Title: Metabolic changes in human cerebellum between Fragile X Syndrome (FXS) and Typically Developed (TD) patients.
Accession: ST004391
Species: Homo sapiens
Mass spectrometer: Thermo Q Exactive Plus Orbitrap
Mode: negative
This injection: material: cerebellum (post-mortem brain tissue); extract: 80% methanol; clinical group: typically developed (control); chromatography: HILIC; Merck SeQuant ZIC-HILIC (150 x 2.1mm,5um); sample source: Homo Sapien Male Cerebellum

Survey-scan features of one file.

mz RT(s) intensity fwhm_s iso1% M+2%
285.964 518 3.6e4 6 - -
209.030 518 3.0e4 6 - -
132.899 518 2.8e4 6 - -
354.004 518 1.6e5 6 20 -
99.925 520 1.4e5 22 - -
236.068 520 1.3e5 9 14 -
177.965 520 7.8e4 12 - -
156.066 520 6.7e4 10 - -
361.997 520 6.6e4 10 - -
182.045 520 6.4e4 7 - -
299.982 520 5.2e4 6 - -
193.035 520 4.5e4 12 - -
78.957 520 4.5e4 11 - -
234.987 520 4.3e4 10 - -
338.074 520 3.9e4 6 - -
196.903 520 3.5e4 15 - -
403.112 520 2.9e4 6 - -
332.059 520 2.5e4 13 - -
404.008 520 2.5e4 6 - -
441.035 520 2.4e4 20 - -
325.991 520 7.3e4 6 12 -
337.063 520 6.9e4 8 - -
243.062 520 5.0e4 9 11 -
353.037 520 4.4e4 9 - -
405.066 520 3.5e4 9 - -
270.932 520 3.1e4 7 - -
344.032 520 3.1e4 10 - -
181.976 521 2.1e5 7 - -
165.959 521 1.9e5 10 - -
171.006 521 1.3e5 9 - -
101.933 521 8.2e4 7 - -
488.163 521 7.4e4 10 28 -
372.996 521 4.7e4 9 - -
179.960 521 4.6e4 6 - -
543.115 521 4.5e4 7 25 -
363.992 521 3.7e4 9 - -
379.136 521 3.0e4 6 - -
136.051 521 3.0e4 6 - -
388.971 521 2.5e4 4 - -
295.094 521 1.5e5 9 12 -
228.960 521 3.4e4 9 - -
202.981 523 1.8e5 10 - -
210.910 523 1.6e5 9 - -
188.067 523 1.5e5 11 - -
331.055 523 1.5e5 11 - -
110.984 523 1.4e5 6 - -
307.008 523 1.2e5 13 - -
215.960 523 1.1e5 9 - -
286.061 523 8.9e4 10 - -
170.996 523 8.3e4 13 - -
386.131 523 7.9e4 9 23 -
152.534 523 6.9e4 10 - -
185.117 523 6.8e4 208 - -
199.986 523 6.8e4 9 - -
350.017 523 6.1e4 10 - -
162.957 523 5.8e4 81 - -
586.057 523 5.4e4 6 32 39
509.050 523 5.3e4 10 19 38
250.093 523 4.8e4 9 - -
173.118 523 3.8e4 183 - -
339.002 523 3.6e4 10 - -
335.075 523 3.5e4 9 - -
97.028 523 3.4e4 14 - -
139.006 523 3.4e4 9 - -
287.994 523 3.1e4 9 - -
469.134 523 3.1e4 9 - -
482.026 523 2.8e4 7 - -
307.115 523 2.7e4 10 - -
552.121 523 2.6e4 4 - -
521.133 523 1.6e5 7 18 -
556.166 523 1.5e5 7 22 -
311.980 523 9.4e4 9 - -
272.089 523 3.9e4 9 - -
599.195 523 3.3e4 9 33 -
418.020 523 2.7e4 10 - -
308.073 524 1.7e5 10 14 -
145.987 524 1.6e5 7 - -
451.087 524 1.6e5 7 8 -
146.101 524 1.6e5 6 - -
361.102 524 1.5e5 9 21 -
247.970 524 1.3e5 9 - -
417.022 524 1.2e5 10 - -
276.998 524 1.2e5 8 6 46
371.001 524 9.4e4 10 10 -
399.058 524 8.2e4 7 - -
139.980 524 8.0e4 10 - -
425.137 524 7.9e4 9 - -
357.134 524 7.7e4 13 12 -
220.974 524 7.7e4 10 - -
564.075 524 7.6e4 6 11 27
148.061 524 7.0e4 210 - -
454.133 524 5.0e4 8 16 -
632.078 524 4.6e4 9 30 53
419.017 524 4.5e4 10 19 36
147.954 524 4.4e4 10 - -
220.178 524 3.4e4 4 - -
500.233 524 3.1e4 24 - -
228.944 524 3.0e4 9 - -
551.993 524 3.0e4 9 46 -
577.053 524 2.8e4 10 - -
411.010 524 2.7e4 10 - -
414.126 524 2.6e4 9 - -
498.148 524 2.5e4 9 - -
174.116 525 2.0e5 10 - -
184.001 525 1.5e5 16 - -
140.011 525 9.5e4 7 - -
97.028 525 7.3e4 6 - -
144.110 525 4.7e4 29 - -
467.061 525 4.0e4 9 - -
600.089 525 3.7e4 3 - -
353.012 525 3.4e4 10 - -
476.165 525 3.1e4 10 - -
557.149 525 2.6e4 9 - -
544.169 525 2.5e4 9 - -
309.004 526 5.1e4 12 - -
357.035 526 3.4e4 15 - -
516.157 526 2.6e4 19 - -
174.019 527 1.9e5 13 - -
271.972 527 1.9e5 19 15 9
221.971 527 1.6e5 9 - -
389.097 527 1.3e5 6 - -
229.144 527 2.7e4 6 - -
389.145 527 5.5e4 9 11 -
397.115 528 1.4e5 10 18 -
411.079 528 1.2e5 9 22 -
201.965 528 1.0e5 10 - -
100.039 528 5.9e4 14 - -
223.028 528 5.6e4 10 - -
236.031 528 3.8e4 16 - -
266.151 528 2.9e4 4 - -
427.053 528 2.8e4 10 - -
379.009 528 2.5e4 9 - -
572.163 528 8.0e4 8 15 -
612.171 528 4.7e4 7 20 -
532.086 528 3.3e4 9 - -
524.067 528 3.2e4 10 - -
275.964 530 1.0e5 17 - -
152.011 530 9.4e4 13 - -
377.014 530 5.9e4 7 - -
222.044 530 5.6e4 7 - -
96.992 530 5.3e4 9 - -
359.050 530 4.8e4 11 12 -
220.178 530 3.5e4 7 - -
169.123 530 3.3e4 9 - -
249.149 530 2.8e4 4 - -
268.076 530 2.7e4 4 - -
628.126 530 2.6e4 3 - -
377.062 530 3.0e4 11 - -
343.076 531 2.1e5 10 15 2
349.089 531 1.6e5 7 21 17
146.054 531 1.5e5 10 - -
122.984 531 1.1e5 14 - -
262.982 531 4.1e4 4 - -
379.057 531 3.3e4 7 - -
532.155 531 5.7e4 10 - -
454.171 531 3.1e4 11 15 -
129.055 532 2.0e5 244 - -
120.065 532 1.9e5 122 - -
121.040 532 1.6e5 6 - -
228.064 532 1.5e5 13 3 -
196.022 532 1.2e5 13 - -
357.107 532 1.1e5 5 9 -
168.042 532 1.1e5 11 - -
95.961 532 9.5e4 13 - -
86.023 532 9.4e4 6 - -
225.089 532 8.7e4 4 - -
173.081 532 8.1e4 11 - -
228.089 532 6.5e4 4 - -
237.090 532 5.8e4 4 - -
157.033 532 5.1e4 7 - -
336.001 532 4.8e4 7 - -
255.240 532 4.6e4 7 - -
627.123 532 3.8e4 11 - -
99.044 532 3.7e4 10 - -
255.100 532 3.4e4 6 - -
243.100 532 3.3e4 4 - -
475.098 532 3.1e4 7 - -
554.138 532 3.1e4 6 - -
357.155 532 2.8e4 9 - -
267.072 533 1.3e5 17 - -
387.045 533 6.2e4 8 10 -
403.006 533 2.7e4 10 - -
301.066 534 8.3e4 10 23 -
97.029 534 7.8e4 6 - -
510.051 534 5.1e4 9 14 30
274.152 534 4.6e4 9 - -
364.993 534 4.6e4 9 - -
518.070 534 3.6e4 10 - -
323.092 534 3.0e4 10 - -
356.985 534 2.7e4 19 - -
248.973 534 2.7e4 4 - -
343.091 534 2.7e4 11 - -
546.065 534 2.6e4 9 23 40
216.135 535 1.0e5 16 - -
362.998 535 9.3e4 7 - -
95.979 535 5.7e4 54 - -
255.197 535 3.7e4 10 - -
365.041 535 3.1e4 10 - -
228.976 535 3.0e4 9 - -
422.181 535 2.6e4 12 - -
363.995 535 2.6e4 7 - -
338.002 535 2.5e4 9 - -
143.959 537 1.0e5 14 - -
363.046 537 8.0e4 9 - -
187.024 537 6.5e4 9 - -
283.105 537 4.7e4 26 - -
436.145 537 3.8e4 10 15 -
346.055 537 3.5e4 11 - -
241.120 537 3.1e4 10 - -
313.959 537 2.4e4 6 - -
329.061 537 1.9e5 9 11 -
315.096 537 9.2e4 10 15 -
496.036 537 5.6e4 9 25 40
504.054 537 3.7e4 9 24 -
133.026 538 9.3e4 12 - -
185.056 538 7.7e4 12 - -
233.955 538 7.6e4 16 - -
321.985 538 7.2e4 9 - -
89.042 538 6.7e4 10 - -
558.065 538 5.8e4 13 21 -
345.034 538 4.3e4 10 14 -
212.013 538 4.3e4 9 - -
93.000 538 3.8e4 20 - -
343.118 538 3.5e4 12 - -
113.034 538 3.3e4 17 - -
239.128 538 3.1e4 12 - -
211.953 538 2.7e4 9 - -
364.044 538 2.5e4 4 - -
561.110 538 2.4e4 9 - -
272.054 540 8.5e4 9 24 -
229.961 540 6.9e4 10 - -
334.126 540 5.7e4 12 16 -
101.933 540 4.5e4 12 - -
302.993 540 4.4e4 9 - -
175.024 540 4.1e4 13 - -
126.030 540 4.0e4 17 - -
454.026 540 3.7e4 7 - -
235.951 540 3.4e4 10 - -
304.044 540 3.6e4 7 - -
324.980 540 3.5e4 12 - -
125.964 541 1.7e5 9 - -
246.146 541 1.1e5 13 10 -
132.034 541 1.0e5 7 - -
209.953 541 9.9e4 14 - -
144.975 541 8.6e4 13 - -
154.061 541 7.6e4 29 - -
372.153 541 5.8e4 9 12 -
428.072 541 5.3e4 7 - -
479.238 541 4.4e4 7 25 -
132.045 541 4.2e4 6 - -
116.920 541 3.8e4 9 - -
132.079 541 3.7e4 6 - -
140.071 541 3.7e4 162 - -
123.948 541 3.2e4 6 - -
205.950 541 3.2e4 6 - -
232.955 541 1.2e5 7 10 -
342.969 541 8.9e4 10 - -
270.932 541 8.7e4 9 27 -
303.024 541 7.6e4 9 16 -
98.023 543 1.6e5 276 - -
99.925 543 1.4e5 44 - -
186.040 543 1.2e5 10 - -
394.135 543 1.0e5 9 - -
169.985 543 7.4e4 12 - -
240.112 543 5.5e4 13 - -
269.089 543 4.3e4 10 - -
337.046 543 3.4e4 10 - -
142.050 543 3.2e4 12 - -
344.965 543 3.1e4 10 - -
172.142 543 3.1e4 13 - -
410.109 543 2.9e4 9 - -
115.039 544 1.9e5 64 - -
194.004 544 4.4e4 9 - -
97.028 544 4.2e4 13 - -
474.147 544 2.4e4 12 - -
317.008 544 1.1e5 9 16 -
426.023 545 2.2e5 13 11 -
107.035 545 2.2e5 7 - -
132.056 545 1.6e5 7 - -
120.056 545 6.5e4 16 - -
133.051 545 6.0e4 6 - -
91.029 545 5.4e4 6 - -
150.066 545 5.4e4 7 - -
261.097 545 5.1e4 9 24 -
122.035 545 4.6e4 7 - -
175.062 545 4.1e4 6 - -
271.948 545 3.9e4 10 - -
81.044 545 3.6e4 34 - -
118.050 545 3.0e4 25 - -
144.056 545 2.7e4 6 - -
163.062 547 7.3e4 9 - -
121.051 547 6.3e4 7 - -
148.051 547 6.1e4 9 - -
186.078 547 5.4e4 6 - -
217.007 547 5.0e4 9 - -
190.017 547 5.0e4 16 - -
347.019 547 4.8e4 13 27 -
162.066 547 3.3e4 6 - -
124.051 547 3.1e4 7 - -
107.024 547 3.0e4 9 - -
199.097 547 2.9e4 51 - -
268.086 547 2.6e4 10 - -
372.964 547 9.7e4 10 16 -
340.125 548 3.0e4 45 - -
429.059 548 2.5e4 12 - -
238.870 550 1.4e5 34 - -
274.042 550 5.0e4 10 - -
215.067 550 5.0e4 12 - -
254.015 550 3.9e4 13 - -
182.988 550 3.0e4 38 - -
312.937 550 2.7e4 19 - -
101.034 550 2.6e4 31 - -
330.040 551 7.2e4 10 - -
487.101 552 1.5e5 12 18 -
322.045 552 4.0e4 13 - -
239.871 553 7.8e4 35 - -
428.027 553 6.2e4 11 11 -
264.946 553 4.2e4 13 - -
94.029 553 3.2e4 7 - -
220.178 553 3.2e4 12 - -
143.034 553 2.8e4 32 - -
203.067 554 1.5e5 15 - -
261.038 554 8.9e4 12 - -
404.105 554 3.9e4 29 - -
164.115 554 3.8e4 51 - -
91.029 554 3.3e4 7 - -
83.013 554 2.8e4 19 - -
248.097 554 2.6e4 19 - -
99.007 556 1.8e5 13 - -
161.913 556 1.1e5 35 - -
216.944 556 1.1e5 12 - -
135.894 556 5.0e4 37 - -
184.954 556 4.6e4 13 - -
323.029 556 3.9e4 12 9 -
100.003 556 2.7e4 28 - -
246.955 557 1.3e5 13 - -
136.891 557 1.2e5 38 - -
242.873 557 7.7e4 35 - -
160.948 557 4.2e4 39 - -
229.952 557 3.4e4 11 - -
97.039 557 2.9e4 20 - -
260.023 557 2.7e4 12 - -
177.040 557 2.6e4 13 - -
244.906 557 2.6e4 9 - -
74.992 557 2.5e4 12 - -
338.795 557 2.5e4 25 - -
243.099 559 1.9e5 15 14 -
129.055 559 1.6e5 9 - -
90.922 559 8.1e4 44 - -
80.010 559 4.3e4 47 - -
122.966 559 4.3e4 23 - -
118.932 559 4.3e4 41 - -
167.057 559 4.0e4 38 - -
156.920 559 3.8e4 23 - -
268.916 559 3.7e4 10 - -
206.046 559 2.9e4 23 - -
296.038 559 2.6e4 16 - -
166.956 559 2.5e4 18 - -
606.075 559 2.0e5 14 21 7
168.990 560 8.5e4 10 - -
116.958 560 6.0e4 44 - -
172.024 560 5.9e4 13 - -
201.906 560 3.6e4 25 - -
302.534 560 3.4e4 10 - -
116.931 560 3.4e4 10 - -
204.913 560 3.3e4 23 - -
280.021 562 4.2e4 9 - -
134.912 562 3.7e4 38 - -
340.796 562 3.6e4 25 - -
135.944 562 2.8e4 37 - -
613.141 562 2.8e4 12 17 -
91.930 563 5.2e4 42 - -
206.163 563 3.5e4 52 - -
200.895 563 3.0e4 23 - -
136.918 563 2.6e4 20 - -
273.157 563 5.0e4 19 10 -
240.871 564 2.0e5 35 - -
100.984 564 1.7e5 32 - -
236.870 564 8.7e4 33 - -
91.029 564 4.1e4 7 - -
138.909 564 3.9e4 26 - -
118.926 566 1.6e5 42 - -
237.871 566 1.4e5 34 - -
253.050 566 8.7e4 10 - -
108.933 566 3.8e4 44 - -
111.008 566 3.1e4 48 - -
234.839 566 2.9e4 25 - -
216.869 566 2.6e4 19 - -
219.992 567 3.1e4 28 - -
242.078 567 2.9e4 13 - -
276.973 568 2.9e4 12 - -
143.915 569 1.8e5 44 - -
234.872 569 1.1e5 35 - -
260.999 569 1.0e5 12 6 18
95.984 569 3.9e4 42 - -
193.942 569 2.8e4 34 - -
155.070 569 2.7e4 47 - -
201.113 569 2.6e4 26 - -
172.105 569 2.6e4 25 - -
274.105 569 1.6e5 15 - -
